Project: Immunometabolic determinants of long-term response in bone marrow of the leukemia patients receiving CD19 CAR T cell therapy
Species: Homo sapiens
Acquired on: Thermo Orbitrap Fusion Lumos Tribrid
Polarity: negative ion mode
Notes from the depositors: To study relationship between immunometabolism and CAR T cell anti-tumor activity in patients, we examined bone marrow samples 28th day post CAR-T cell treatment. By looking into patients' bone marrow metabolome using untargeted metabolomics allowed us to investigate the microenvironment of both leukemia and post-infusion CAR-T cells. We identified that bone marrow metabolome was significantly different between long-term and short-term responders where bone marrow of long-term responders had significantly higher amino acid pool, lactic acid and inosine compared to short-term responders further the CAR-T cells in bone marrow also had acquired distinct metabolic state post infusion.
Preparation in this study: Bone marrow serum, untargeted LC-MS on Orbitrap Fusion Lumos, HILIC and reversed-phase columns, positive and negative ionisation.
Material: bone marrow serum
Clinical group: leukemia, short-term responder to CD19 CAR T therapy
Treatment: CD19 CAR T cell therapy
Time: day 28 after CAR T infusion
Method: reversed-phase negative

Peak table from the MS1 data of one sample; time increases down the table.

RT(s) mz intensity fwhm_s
597 381.0353 2.0e5 6
598 412.9866 2.2e5 5
598 497.0609 2.1e5 8
599 824.5452 4.7e5 47
599 307.0188 2.8e5 9
599 573.0371 2.7e5 10
599 649.0322 2.5e5 4
600 419.3021 7.4e5 2
600 610.2460 3.4e5 4
601 297.2437 7.3e5 4
601 178.2946 5.8e5 9
601 606.3032 5.5e5 6
601 686.2465 2.9e5 4
601 832.5991 9.1e5 78
601 853.5792 4.0e5 60
601 349.2383 3.6e5 4
601 508.3409 3.2e5 13
601 769.5586 2.7e5 16
602 744.5531 6.2e5 79
602 313.2387 4.4e5 8
602 621.0376 2.8e5 9
602 771.5729 2.7e5 4
603 552.3099 1.0e6 4
603 194.9882 2.0e5 15
603 619.0205 2.0e5 5
603 452.2788 1.1e6 4
603 245.0034 2.9e5 4
603 154.9926 2.0e5 2
604 719.5353 8.2e5 66
604 746.5547 7.8e5 83
604 481.3536 7.5e5 4
604 792.5323 7.0e5 102
604 852.5756 6.7e5 78
604 812.5815 4.9e5 80
604 898.5777 3.2e5 18
604 251.0958 3.2e5 9
604 629.0250 3.1e5 20
604 875.4939 3.0e5 33
604 258.9814 2.1e5 5
604 743.5432 8.6e5 81
604 838.5968 6.8e5 75
604 878.5920 5.7e5 86
604 827.5641 4.1e5 59
604 850.5603 3.9e5 66
604 818.5485 2.6e5 9
606 383.0315 2.1e5 5
606 400.9870 2.0e5 9
606 192.9288 1.1e6 90
606 951.4913 6.0e5 58
606 661.0314 3.2e5 11
606 424.9870 2.5e5 8
606 443.0337 2.4e5 6
606 798.5296 2.4e5 6
606 525.0559 2.1e5 5
607 285.1260 5.1e5 15
607 669.2773 4.2e5 4
607 632.3192 4.0e5 3
607 643.0406 3.4e5 20
607 319.2645 5.5e5 3
607 363.2542 5.5e5 3
607 950.4916 3.8e5 58
607 636.2621 2.7e5 3
607 579.0650 2.2e5 4
607 475.0399 2.0e5 5
608 605.0251 2.4e5 11
608 639.0284 2.3e5 10
609 578.3024 9.6e5 4
609 194.9243 4.6e5 83
609 537.0378 2.5e5 6
609 656.3190 1.2e6 4
609 660.2619 7.9e5 5
609 736.2622 6.8e5 4
609 737.2620 6.1e5 5
609 691.2556 2.6e5 2
610 479.3381 3.9e5 13
610 525.0373 2.8e5 5
611 178.2974 6.9e5 11
611 541.0507 2.4e5 10
611 121.0444 2.2e5 11
611 269.1312 2.2e5 7
611 154.9926 2.0e5 5
612 520.2659 8.2e5 3
612 148.9390 3.2e5 71
612 343.1401 2.1e5 5
612 857.6094 6.9e5 78
612 621.0378 2.8e5 5
613 525.0559 2.5e5 12
613 307.0188 2.5e5 14
613 343.8530 3.5e5 45
613 393.8356 2.9e5 15
613 575.0532 2.4e5 10
613 260.9161 2.4e5 5
613 130.9925 2.3e5 7
613 422.9901 2.1e5 5
614 101.9337 2.7e5 11
614 433.0299 2.3e5 7
615 439.3434 5.6e5 3
615 339.2541 4.5e5 5
615 366.9830 2.6e5 11
615 364.9858 2.4e5 14
615 856.6045 1.3e6 91
615 548.9989 2.7e5 5
615 625.0503 2.6e5 8
615 813.5849 2.3e5 36
615 355.2854 2.2e5 5
616 627.0285 2.7e5 24
616 683.0339 2.6e5 4
616 531.0467 2.4e5 10
616 216.9896 2.0e5 6
616 367.2854 3.0e5 2
616 443.0335 2.4e5 5
617 279.2328 9.4e5 6
617 1321.8928 4.6e5 7
617 505.2574 3.7e5 3
617 571.0208 2.5e5 4
617 464.3465 2.2e5 2
617 388.9858 2.0e5 6
617 667.2554 6.7e5 6
617 664.2572 3.2e5 4
617 734.2440 3.1e5 4
617 422.9899 2.5e5 4
618 526.9959 2.6e5 16
618 700.3067 2.6e5 5
618 154.9925 2.6e5 2
618 233.0041 2.0e5 9
619 735.2432 4.9e5 6
619 816.1849 2.7e5 3
619 466.2942 9.3e5 6
619 435.3120 4.4e5 3
619 507.3690 3.5e5 2
619 685.5296 3.3e5 56
619 607.0219 2.9e5 27
620 437.3277 4.4e5 7
620 433.0300 2.9e5 8
620 997.6273 9.0e5 3
620 129.0557 2.8e5 17
620 771.5715 2.5e5 12
620 258.9813 2.4e5 6
620 121.0444 2.1e5 3
621 546.2817 7.0e5 3
621 581.2179 5.2e5 3
621 578.2192 3.8e5 2
621 372.1429 2.6e5 12
621 581.0443 2.2e5 6
621 554.3258 4.6e5 6
621 599.0149 2.6e5 7
621 514.9958 2.6e5 14
621 661.0311 2.2e5 5
622 479.3381 7.3e5 3
622 164.9969 2.2e5 9
623 720.5389 2.4e5 4
623 505.3537 1.0e6 2
623 389.2697 4.6e5 12
623 503.0342 2.9e5 6
624 178.2945 6.0e5 14
624 293.1792 3.7e5 31
624 157.0506 2.3e5 4
624 548.9992 2.3e5 12
624 346.8321 2.1e5 4
624 461.3277 3.9e5 37
624 243.0058 2.0e5 6
625 146.9234 9.0e5 90
625 102.9335 6.0e5 101
626 340.8595 5.8e5 49
626 103.9314 2.1e5 5
626 224.9980 2.0e5 7
627 131.0350 2.1e5 4
627 573.0376 2.6e5 8
628 489.3588 3.5e5 5
628 591.3504 2.8e5 5
628 328.9857 2.2e5 6
629 391.8399 5.8e5 47
629 675.0466 2.7e5 8
629 369.3010 5.1e5 4
629 551.0151 2.5e5 9
629 395.0331 2.2e5 5
630 147.9212 1.2e6 79
630 149.9369 1.1e6 70
630 341.8574 7.7e5 55
630 392.8379 4.9e5 51
630 464.3465 3.6e5 20
630 393.8357 3.5e5 18
630 717.2925 2.3e5 5
630 538.9961 2.0e5 7
630 636.3503 3.6e5 17
630 104.9290 2.7e5 25
630 558.3334 2.6e5 10
630 583.0018 2.0e5 6
631 451.3435 2.4e5 4
632 424.9868 2.6e5 11
632 448.9867 2.4e5 5
632 329.9019 2.3e5 7
632 306.9824 2.1e5 7
632 425.3278 3.6e5 16
632 157.0506 2.1e5 6
633 492.9927 2.1e5 7
633 489.3587 5.3e5 3
634 342.8551 7.9e5 56
634 261.9140 4.5e5 41
634 507.2238 3.8e5 9
